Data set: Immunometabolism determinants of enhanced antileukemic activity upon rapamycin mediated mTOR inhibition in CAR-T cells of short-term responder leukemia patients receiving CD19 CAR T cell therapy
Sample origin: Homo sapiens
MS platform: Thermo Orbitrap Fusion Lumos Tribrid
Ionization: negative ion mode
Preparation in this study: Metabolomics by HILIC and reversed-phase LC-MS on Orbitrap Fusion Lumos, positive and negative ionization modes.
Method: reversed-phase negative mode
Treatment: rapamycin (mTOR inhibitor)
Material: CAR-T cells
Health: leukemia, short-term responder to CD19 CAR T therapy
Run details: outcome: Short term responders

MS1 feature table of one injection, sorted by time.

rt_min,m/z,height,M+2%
10.83,245.103,1.5e5,-
10.84,375.878,7.7e4,-
10.88,175.080,8.4e4,-
10.91,216.124,5.4e5,-
10.92,179.035,1.2e5,-
10.93,239.054,1.9e5,-
10.93,331.140,7.1e4,-
10.94,229.108,3.9e5,-
10.94,315.989,1.6e5,-
10.94,149.061,1.1e5,-
10.94,329.123,1.0e5,-
10.94,359.135,8.8e4,-
10.95,200.129,1.8e5,-
10.95,261.036,1.6e5,-
10.95,313.129,1.5e5,-
10.96,333.156,1.5e5,-
10.96,270.991,8.5e4,-
10.97,221.842,1.0e5,-
10.99,231.124,2.7e5,-
11.00,157.087,1.2e5,-
11.00,347.171,7.6e4,-
11.02,163.040,8.7e4,-
11.03,193.051,9.1e4,-
11.05,199.098,2.9e5,-
11.05,299.142,7.4e4,-
11.06,343.101,1.5e5,-
11.06,317.161,1.5e5,-
11.06,103.040,1.0e5,-
11.06,275.113,1.0e5,-
11.06,396.051,7.2e4,-
11.09,173.082,4.8e5,-
11.09,255.124,1.2e5,-
11.09,295.119,7.2e4,-
11.10,407.192,1.1e5,-
11.12,390.213,8.5e4,-
11.15,333.111,9.5e4,-
11.15,317.197,7.2e4,-
11.16,285.134,1.2e5,-
11.16,332.020,1.1e5,-
11.17,209.079,5.4e5,-
11.17,125.097,2.0e5,-
11.17,277.067,1.1e5,-
11.18,247.963,1.4e5,-
11.18,207.008,1.1e5,-
11.19,299.935,1.9e5,-
11.19,359.135,1.1e5,-
11.19,256.155,1.1e5,-
11.19,349.917,7.6e4,-
11.19,289.906,7.5e4,-
11.19,317.124,7.4e4,-
11.20,309.963,3.8e5,-
11.20,359.946,1.2e5,-
11.20,301.932,7.8e4,-
11.20,149.061,7.5e4,-
11.22,233.121,1.5e5,-
11.22,169.087,1.1e5,-
11.22,258.171,8.9e4,-
11.22,129.976,7.5e4,-
11.24,255.087,2.3e5,-
11.24,118.927,8.6e4,-
11.25,229.108,3.4e5,-
11.25,269.103,1.3e5,-
11.26,267.123,7.7e4,-
11.27,197.082,1.4e5,-
11.27,361.151,9.7e4,-
11.28,257.103,1.6e5,-
11.28,195.103,8.9e4,-
11.30,297.134,4.1e5,-
11.30,284.980,7.5e4,-
11.31,259.119,2.4e5,-
11.31,327.145,8.4e4,-
11.31,155.013,8.0e4,-
11.32,219.008,1.1e5,-
11.32,180.992,8.9e4,-
11.33,375.166,1.0e5,-
11.33,139.113,1.0e5,-
11.34,138.020,2.6e5,-
11.34,275.150,1.3e5,-
11.34,183.103,1.2e5,-
11.35,249.075,8.5e4,-
11.36,189.095,1.7e5,-
11.36,315.145,1.1e5,-
11.37,223.028,3.3e5,-
11.37,241.039,7.5e4,-
11.38,243.124,4.2e5,-
11.38,143.071,1.4e5,-
11.38,118.926,8.2e4,-
11.39,151.076,1.8e5,-
11.39,205.029,1.3e5,-
11.40,214.145,6.9e5,-
11.42,245.139,2.7e5,-
11.42,137.024,1.2e5,-
11.43,240.161,3.9e5,-
11.43,118.927,9.1e4,-
11.44,215.129,1.6e5,-
11.44,151.113,8.9e4,-
11.46,145.087,2.0e5,-
11.46,391.197,1.3e5,-
11.46,421.034,8.5e4,-
11.46,193.087,1.3e5,-
11.47,258.171,1.8e5,-
11.48,162.999,2.4e5,-
11.48,146.961,9.7e4,-
11.50,301.202,2.6e5,-
11.50,269.139,1.3e5,-
11.50,283.118,8.3e4,-
11.52,245.121,9.0e4,-
11.55,213.113,2.1e5,-
11.55,211.134,8.9e4,-
11.57,295.119,8.3e4,-
11.58,185.082,1.9e5,-
11.58,247.137,1.7e5,-
11.58,147.006,1.3e5,-
11.58,212.979,9.8e4,-
11.58,225.113,7.9e4,-
11.59,155.071,2.2e5,-
11.59,196.984,2.0e5,-
11.59,193.051,8.2e4,-
11.59,167.071,7.5e4,-
11.59,231.160,7.5e4,-
11.60,211.000,6.6e5,-
11.60,273.134,2.3e5,-
11.60,186.982,1.2e5,-
11.60,343.176,7.3e4,-
11.60,453.234,7.2e4,-
11.61,206.989,4.6e5,-
11.61,379.197,8.5e4,-
11.61,281.140,7.5e4,-
11.61,437.239,7.2e4,-
11.62,223.028,3.7e5,-
11.62,188.998,3.0e5,-
11.62,389.182,1.1e5,-
11.62,241.039,9.1e4,-
11.63,223.095,3.9e5,-
11.63,171.103,2.4e5,-
11.63,183.103,9.5e4,-
11.64,168.989,3.3e5,-
11.64,139.113,1.0e5,-
11.64,118.927,8.9e4,-
11.64,346.036,7.3e4,-
11.67,191.108,2.6e5,-
11.68,273.097,1.2e5,-
11.68,253.108,1.0e5,-
11.69,229.145,2.1e5,-
11.69,192.992,9.0e4,-
11.70,104.996,7.8e4,-
11.72,193.009,2.9e5,-
11.72,350.013,2.8e5,-
11.72,313.166,1.9e5,-
11.72,187.019,1.7e5,-
11.72,289.166,1.3e5,-
11.72,339.984,1.3e5,-
11.72,118.927,1.1e5,-
11.72,322.018,9.8e4,-
11.72,329.955,8.8e4,-
11.72,253.030,8.7e4,-
11.73,257.004,4.2e5,-
11.73,399.995,8.5e4,-
11.74,271.020,2.7e5,-
11.74,203.111,2.7e5,-
11.74,159.103,1.9e5,-
11.74,313.031,1.4e5,-
11.75,223.020,3.5e5,-
11.75,158.979,2.7e5,-
11.75,135.006,1.6e5,-
11.75,345.155,1.5e5,-
11.75,118.927,9.5e4,-
11.77,255.087,8.2e4,-
11.77,335.891,8.3e4,-
11.77,310.931,7.6e4,-
11.79,256.155,8.3e4,-
11.79,257.139,5.2e5,-
11.79,236.096,2.3e5,-
11.79,199.000,1.7e5,-
11.79,367.175,9.4e4,-
11.80,245.176,8.1e4,-
11.82,259.155,2.9e5,-
11.82,164.997,3.3e5,-
11.82,200.998,2.5e5,-
11.82,279.123,2.2e5,-
11.82,239.092,2.1e5,-
11.82,296.148,1.8e5,-
11.82,299.026,1.2e5,-
11.83,254.176,4.8e5,-
11.83,173.003,2.3e5,-
11.83,295.119,1.0e5,-
11.83,260.004,9.7e4,-
11.83,221.082,8.2e4,-
11.86,261.153,2.1e5,-
11.86,272.187,1.0e5,-
11.86,415.197,7.4e4,-
11.87,403.197,1.5e5,-
11.87,203.014,1.3e5,-
11.88,341.160,1.6e5,-
11.88,159.007,1.2e5,-
11.90,242.943,1.5e5,-
11.90,515.016,7.9e4,-
11.92,243.006,3.3e5,-
11.92,311.150,2.2e5,-
11.92,375.202,9.1e4,-
11.92,246.983,8.0e4,-
11.93,295.155,3.4e5,-
11.93,238.085,1.7e5,-
11.93,163.001,8.4e4,-
11.93,265.108,8.3e4,-
11.93,223.134,7.4e4,-
11.94,363.143,8.0e4,-
11.94,187.134,7.7e4,-
11.94,433.208,7.3e4,-
11.96,221.004,2.9e5,-
11.96,309.172,9.7e4,-
11.97,283.155,1.5e5,-
11.97,167.071,1.2e5,-
11.97,590.237,1.1e5,-
11.97,217.865,7.4e4,-
11.98,195.103,7.6e4,-
11.99,211.098,3.1e5,-
11.99,549.020,8.0e4,-
12.00,341.197,1.8e5,-
12.00,237.036,1.8e5,-
12.00,183.007,8.5e4,-
12.00,245.176,7.4e4,-
12.01,316.948,1.2e5,-
12.01,118.927,1.2e5,-
12.01,184.916,8.8e4,-
12.01,415.234,8.1e4,-
12.02,208.984,4.8e5,-
12.02,235.020,1.7e5,-
12.02,151.001,1.0e5,-
12.03,231.006,5.0e5,-
12.03,173.118,1.1e5,-
12.03,287.150,8.5e4,-
12.03,233.155,7.2e4,-
12.04,297.171,4.8e5,-
12.04,237.111,4.2e5,-
12.04,167.108,1.0e5,-
12.04,485.026,7.7e4,-
12.05,270.171,1.6e5,-
12.05,197.118,1.2e5,-
12.06,152.997,4.4e5,-
12.06,236.979,7.7e4,-
12.07,245.023,1.1e5,-
12.07,355.176,8.5e4,-
12.07,340.987,7.1e4,-
12.08,167.013,8.3e4,-
12.08,289.030,8.0e4,-
12.08,509.007,7.4e4,-
12.09,303.181,1.1e5,-
12.09,325.166,8.1e4,-
12.10,176.998,5.4e5,-
12.10,128.997,2.3e5,-
12.10,253.108,1.2e5,-
12.10,272.980,1.2e5,-
12.11,217.126,2.2e5,-
12.11,216.993,2.0e5,-
12.11,127.001,8.5e4,-
12.11,243.026,7.1e4,-
12.12,159.103,2.9e5,-
12.12,322.130,1.8e5,-
12.12,449.239,1.0e5,-
12.12,371.207,7.7e4,-
12.13,255.026,4.5e5,-
12.13,323.150,1.9e5,-
12.13,343.176,9.5e4,-
12.13,361.032,9.1e4,-
12.13,297.153,8.5e4,-
12.14,257.176,2.7e5,-
12.14,417.213,1.8e5,-
12.14,345.228,1.6e5,-
12.14,385.187,7.4e4,-
12.15,247.020,1.9e5,-
12.15,248.960,1.8e5,-
12.15,563.036,8.7e4,-
12.15,465.234,8.2e4,-
12.15,298.174,7.9e4,-
12.16,185.118,1.9e5,-
12.16,152.035,9.0e4,-
12.16,519.028,8.7e4,-
12.17,289.011,5.8e5,-
12.17,307.156,8.6e4,-
12.18,250.995,6.5e5,-
12.18,303.027,3.4e5,-
12.18,273.171,2.4e5,-
12.18,223.097,1.7e5,-
12.18,321.135,1.6e5,-
12.18,151.040,1.3e5,-
12.18,118.927,1.2e5,-
12.18,539.017,9.3e4,-
12.18,364.987,8.5e4,-
12.19,271.155,3.3e5,-
12.19,224.979,1.7e5,-
12.19,132.991,1.6e5,-
12.19,129.936,1.5e5,-
12.19,293.139,1.2e5,-
12.19,331.176,1.2e5,-
12.19,285.036,1.1e5,-
12.20,283.020,3.1e5,-
12.20,435.187,9.8e4,-
12.20,281.142,7.2e4,-
12.21,310.164,3.5e5,-
12.21,264.158,1.2e5,-
12.21,387.202,1.2e5,-
12.21,477.234,1.1e5,-
12.21,531.029,8.9e4,-
12.22,329.233,2.1e5,-
12.22,495.010,8.8e4,-
12.23,239.129,1.2e5,-
12.23,533.006,9.6e4,-
12.23,199.019,7.7e4,-
12.24,225.016,1.8e5,-
12.24,215.013,1.4e5,-
12.24,265.030,1.1e5,-
12.24,137.002,1.0e5,-
12.24,257.819,9.1e4,-
12.24,255.822,8.3e4,-
12.24,184.916,8.1e4,-
12.25,205.009,5.6e5,-
12.25,196.984,8.7e4,-
12.26,339.181,1.4e5,-
12.26,339.145,9.9e4,-
12.27,225.150,3.8e5,-
12.27,118.927,1.4e5,-
12.27,389.182,1.2e5,-
12.27,487.003,8.8e4,-
12.27,407.193,8.3e4,-
12.28,209.082,4.0e5,-
12.29,227.129,2.9e5,-
12.29,193.100,2.3e5,-
12.29,463.219,1.4e5,-
12.29,303.218,1.2e5,-
12.29,355.176,9.7e4,-
12.29,345.228,9.6e4,-
12.29,431.229,3.0e5,-
12.29,447.224,1.6e5,-
12.30,173.118,2.7e5,-
12.30,145.008,2.0e5,-
12.31,209.004,5.0e5,-
12.31,190.994,3.5e5,-
12.31,269.042,1.8e5,-
12.31,345.038,1.5e5,-
12.31,210.983,1.4e5,-
12.31,299.150,1.4e5,-
12.31,257.022,1.3e5,-
12.31,547.022,1.1e5,-
12.31,581.026,9.2e4,-
12.31,309.037,8.2e4,-
12.31,331.176,8.1e4,-
12.32,357.192,1.4e5,-
12.32,461.239,1.1e5,-
12.32,505.033,9.3e4,-
12.33,191.013,1.8e5,-
12.33,181.087,1.5e5,-
12.34,267.026,1.9e5,-
12.34,577.032,9.3e4,-
12.34,224.003,9.3e4,-
12.34,551.017,9.1e4,-
12.34,361.031,9.0e4,-
12.34,257.103,8.8e4,-
12.35,373.187,1.8e5,-
12.35,366.984,1.0e5,-
12.35,467.035,8.7e4,-
12.37,168.989,1.6e5,-
12.38,195.007,1.9e5,-
12.38,179.071,1.5e5,-
12.38,415.041,1.1e5,-
12.38,301.166,1.0e5,-
12.38,311.187,9.8e4,-
12.38,525.020,9.3e4,-
12.38,323.150,9.0e4,-
12.38,185.082,8.5e4,-
12.39,244.985,6.0e5,-
12.39,185.003,3.4e5,-
12.39,465.234,9.0e4,-
12.39,328.221,9.0e4,-
12.41,287.032,4.7e5,-
12.41,253.010,3.6e5,-
12.41,116.996,2.8e5,-
12.41,561.019,9.3e4,-
12.42,174.999,4.7e5,-
12.42,248.998,4.6e5,-
12.42,241.145,2.9e5,-
12.42,166.051,1.5e5,-
12.43,301.011,6.2e5,-
12.43,266.989,3.7e5,-
12.43,251.127,2.3e5,-
12.43,487.003,9.8e4,-
12.44,254.176,4.1e5,-
12.44,317.043,1.6e5,-
12.44,317.197,1.1e5,-
12.44,501.000,1.0e5,-
12.45,415.234,1.8e5,-
12.45,295.155,1.2e5,-
12.45,195.007,1.1e5,-
12.45,477.234,1.1e5,-
12.45,245.022,1.0e5,-
12.45,211.134,9.8e4,-
12.45,525.000,8.7e4,-
12.46,142.993,2.5e5,-
12.46,208.061,2.3e5,-
12.46,171.007,1.6e5,-
